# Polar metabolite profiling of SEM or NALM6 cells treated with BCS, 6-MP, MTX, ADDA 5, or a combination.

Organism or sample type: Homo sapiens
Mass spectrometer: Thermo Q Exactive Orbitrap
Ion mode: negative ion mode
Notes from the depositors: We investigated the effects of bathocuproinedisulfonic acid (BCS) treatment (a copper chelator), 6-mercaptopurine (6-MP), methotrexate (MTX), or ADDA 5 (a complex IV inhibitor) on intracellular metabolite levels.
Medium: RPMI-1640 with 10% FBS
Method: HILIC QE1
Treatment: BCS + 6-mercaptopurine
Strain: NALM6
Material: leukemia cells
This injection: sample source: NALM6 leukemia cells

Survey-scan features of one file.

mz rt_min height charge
364.070 8.98 7.8e5 -
337.042 8.98 7.2e5 -
311.062 8.98 6.7e5 -
275.014 8.98 5.6e5 -
290.991 8.98 5.6e5 -
276.073 8.98 5.5e5 -
465.089 8.98 4.8e5 -
169.008 8.98 4.7e5 -
390.037 9.06 5.7e6 -
606.076 9.06 5.3e6 -
306.986 9.06 4.7e6 -
89.024 9.06 4.6e6 -
257.982 9.06 4.2e6 -
138.020 9.06 3.6e6 -
426.058 9.06 3.5e6 -
426.023 9.06 2.1e6 -
425.004 9.06 1.9e6 1
423.040 9.06 1.7e6 -
80.965 9.06 1.7e6 -
341.073 9.06 1.5e6 1
320.063 9.06 1.5e6 -
291.084 9.06 1.4e6 -
302.052 9.06 1.4e6 1
405.029 9.06 1.3e6 1
277.057 9.06 1.2e6 -
385.063 9.06 1.2e6 -
343.029 9.06 1.2e6 -
275.041 9.06 1.2e6 -
249.062 9.06 1.1e6 -
361.018 9.06 1.1e6 1
347.043 9.06 1.1e6 -
281.028 9.06 1.0e6 1
147.023 9.06 1.0e6 -
274.057 9.06 1.0e6 -
443.014 9.06 9.9e5 -
191.011 9.06 9.1e5 -
441.051 9.06 8.9e5 -
613.141 9.06 8.7e5 1
303.036 9.06 8.5e5 -
599.020 9.06 8.3e5 -
365.054 9.06 7.9e5 1
265.057 9.06 7.7e5 -
168.984 9.06 7.6e5 -
259.985 9.06 7.4e5 -
336.106 9.06 7.0e5 -
361.040 9.06 6.9e5 1
253.050 9.06 6.9e5 -
258.039 9.06 6.9e5 -
318.095 9.06 6.8e5 -
299.039 9.06 6.5e5 -
321.047 9.06 6.2e5 -
147.024 9.06 6.2e5 -
283.265 9.06 6.1e5 1
231.051 9.06 5.9e5 -
531.987 9.06 5.7e5 1
251.018 9.06 5.6e5 -
337.090 9.06 5.4e5 -
308.981 9.06 4.6e5 -
311.062 9.06 4.6e5 -
230.067 9.06 4.6e5 -
76.970 9.06 4.6e5 -
106.996 9.09 2.3e6 -
96.970 9.09 1.4e6 -
166.044 9.09 1.1e6 -
147.036 9.09 9.4e5 -
207.015 9.09 8.8e5 -
152.981 9.09 7.7e5 -
129.025 9.09 7.6e5 -
191.027 9.09 5.9e5 -
256.047 9.09 5.4e5 -
217.016 9.09 5.3e5 -
129.024 9.09 5.3e5 -
207.051 9.09 5.1e5 -
277.944 9.11 5.2e6 1
146.022 9.14 6.8e6 -
174.017 9.14 6.0e6 -
144.007 9.14 4.1e6 -
180.028 9.14 2.0e6 -
103.004 9.14 1.9e6 -
183.007 9.17 9.1e5 -
105.019 9.19 6.7e6 -
339.960 9.19 2.8e6 -
249.062 9.19 6.9e5 -
275.041 9.19 4.8e5 -
256.047 9.21 7.7e5 -
426.058 9.22 4.4e6 -
425.004 9.22 1.8e6 -
277.057 9.22 1.1e6 -
599.021 9.22 1.1e6 1
129.014 9.22 1.0e6 -
420.072 9.22 9.7e5 -
217.016 9.22 9.0e5 -
179.046 9.22 8.9e5 -
321.047 9.22 8.5e5 -
163.051 9.22 7.3e5 -
502.981 9.22 7.1e5 -
365.054 9.22 6.8e5 -
116.983 9.22 6.4e5 -
307.989 9.22 6.3e5 -
381.048 9.22 6.1e5 -
557.111 9.22 6.1e5 1
519.075 9.22 5.5e5 -
617.031 9.22 5.3e5 1
558.095 9.22 4.9e5 -
601.071 9.22 4.9e5 -
189.004 9.22 4.8e5 -
336.106 9.22 4.7e5 -
173.009 9.25 6.7e6 1
117.019 9.25 6.5e6 -
83.014 9.25 6.0e6 -
71.014 9.25 3.7e6 -
367.052 9.25 2.0e6 1
119.035 9.25 1.8e6 -
385.063 9.25 7.8e5 1
193.062 9.25 6.8e5 -
142.015 9.25 4.9e5 -
306.986 9.27 5.0e6 -
406.032 9.27 4.6e6 -
257.982 9.27 4.3e6 -
294.083 9.27 2.1e6 -
277.018 9.27 1.9e6 1
366.068 9.27 1.8e6 -
341.975 9.27 1.7e6 -
302.052 9.27 1.6e6 -
365.084 9.27 1.5e6 -
341.073 9.27 1.2e6 1
320.063 9.27 1.1e6 -
291.084 9.27 1.1e6 -
347.041 9.27 1.0e6 -
393.038 9.27 9.7e5 -
337.090 9.27 8.2e5 -
339.057 9.27 8.1e5 1
381.982 9.27 7.7e5 -
417.053 9.27 6.6e5 1
504.010 9.27 6.3e5 -
303.036 9.27 5.5e5 -
276.073 9.27 5.1e5 -
375.038 9.27 5.0e5 -
289.068 9.27 4.8e5 -
343.042 9.27 4.6e5 -
255.233 9.30 1.9e6 1
283.265 9.30 1.2e6 -
383.048 9.33 4.5e6 -
424.043 9.33 4.0e6 -
408.032 9.33 3.5e6 -
390.037 9.33 3.3e6 -
399.042 9.33 1.4e6 1
440.999 9.33 1.4e6 -
341.975 9.33 1.4e6 -
367.052 9.33 1.2e6 -
343.029 9.33 6.6e5 -
258.985 9.33 6.5e5 -
422.989 9.33 5.7e5 1
615.015 9.33 5.4e5 -
184.025 9.35 1.6e6 -
166.015 9.35 1.3e6 -
193.035 9.35 7.2e5 -
186.953 9.35 5.3e5 -
125.025 9.35 5.0e5 -
138.020 9.38 4.3e6 -
110.025 9.38 3.7e6 -
106.996 9.38 3.1e6 -
100.041 9.38 2.9e6 -
228.997 9.38 2.3e6 -
294.084 9.38 2.1e6 1
123.999 9.38 2.1e6 -
80.965 9.38 1.7e6 -
161.009 9.38 1.6e6 -
437.019 9.38 1.4e6 1
365.084 9.38 1.4e6 1
137.036 9.38 1.3e6 -
151.051 9.38 1.3e6 -
140.035 9.38 1.3e6 -
109.041 9.38 1.2e6 -
190.036 9.38 1.1e6 -
129.030 9.38 1.1e6 -
118.999 9.38 1.0e6 -
155.993 9.38 9.4e5 -
72.993 9.38 9.3e5 -
320.063 9.38 9.1e5 1
259.985 9.38 9.0e5 -
421.025 9.38 8.9e5 -
189.021 9.38 8.8e5 -
169.014 9.38 8.3e5 -
177.031 9.38 7.9e5 -
116.035 9.38 7.6e5 -
321.047 9.38 7.4e5 -
98.025 9.38 7.4e5 -
121.041 9.38 7.1e5 -
128.007 9.38 7.0e5 -
135.056 9.38 6.9e5 -
153.031 9.38 6.9e5 -
114.020 9.38 6.8e5 -
141.019 9.38 6.8e5 -
200.998 9.38 6.5e5 -
134.047 9.38 5.7e5 -
212.075 9.38 5.2e5 -
406.032 9.41 6.6e6 -
306.986 9.41 5.6e6 1
257.982 9.41 4.6e6 -
